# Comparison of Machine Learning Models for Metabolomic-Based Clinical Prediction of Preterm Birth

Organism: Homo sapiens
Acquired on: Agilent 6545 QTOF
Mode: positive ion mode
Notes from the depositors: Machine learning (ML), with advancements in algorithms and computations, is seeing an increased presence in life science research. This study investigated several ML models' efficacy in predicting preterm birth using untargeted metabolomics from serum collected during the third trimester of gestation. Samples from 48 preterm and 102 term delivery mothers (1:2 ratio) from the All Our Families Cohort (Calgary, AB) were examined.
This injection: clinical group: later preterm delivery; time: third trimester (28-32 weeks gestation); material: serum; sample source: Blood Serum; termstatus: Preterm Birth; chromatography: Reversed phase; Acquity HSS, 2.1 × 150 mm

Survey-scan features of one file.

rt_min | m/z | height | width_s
5.52 | 125.541 | 1.4e3 | 4
5.52 | 346.200 | 1.1e3 | 7
5.52 | 421.179 | 9.3e2 | 2
5.52 | 491.244 | 8.3e2 | 3
5.52 | 283.049 | 7.7e2 | 3
5.52 | 284.056 | 7.1e2 | 3
5.52 | 291.178 | 6.7e2 | 4
5.52 | 497.308 | 6.5e2 | 5
5.52 | 208.085 | 2.3e3 | 2
5.52 | 268.085 | 1.2e3 | 4
5.52 | 180.033 | 1.1e3 | 4
5.52 | 277.190 | 6.7e2 | 4
5.52 | 95.086 | 6.7e2 | 5
5.53 | 516.281 | 1.4e3 | 3
5.53 | 280.151 | 1.2e3 | 4
5.53 | 309.130 | 2.8e3 | 4
5.53 | 406.248 | 1.8e3 | 8
5.53 | 223.130 | 1.4e3 | 11
5.54 | 215.128 | 2.5e3 | 4
5.54 | 375.197 | 1.2e3 | 10
5.55 | 567.333 | 3.8e3 | 6
5.55 | 156.560 | 1.4e3 | 3
5.55 | 277.101 | 1.2e3 | 5
5.55 | 345.187 | 1.1e3 | 10
5.55 | 233.137 | 1.4e3 | 3
5.56 | 271.151 | 2.6e3 | 12
5.56 | 154.122 | 2.6e3 | 3
5.56 | 184.169 | 1.3e3 | 3
5.56 | 376.204 | 9.6e2 | 6
5.56 | 212.200 | 8.4e2 | 3
5.57 | 197.018 | 6.5e2 | 3
5.57 | 309.214 | 1.1e3 | 3
5.58 | 537.286 | 8.8e2 | 8
5.58 | 202.017 | 1.9e3 | 3
5.58 | 208.034 | 1.1e3 | 3
5.58 | 305.099 | 7.5e2 | 3
5.58 | 213.073 | 6.5e2 | 3
5.58 | 217.989 | 6.3e2 | 3
5.59 | 258.242 | 3.7e3 | 3
5.59 | 160.991 | 3.5e3 | 3
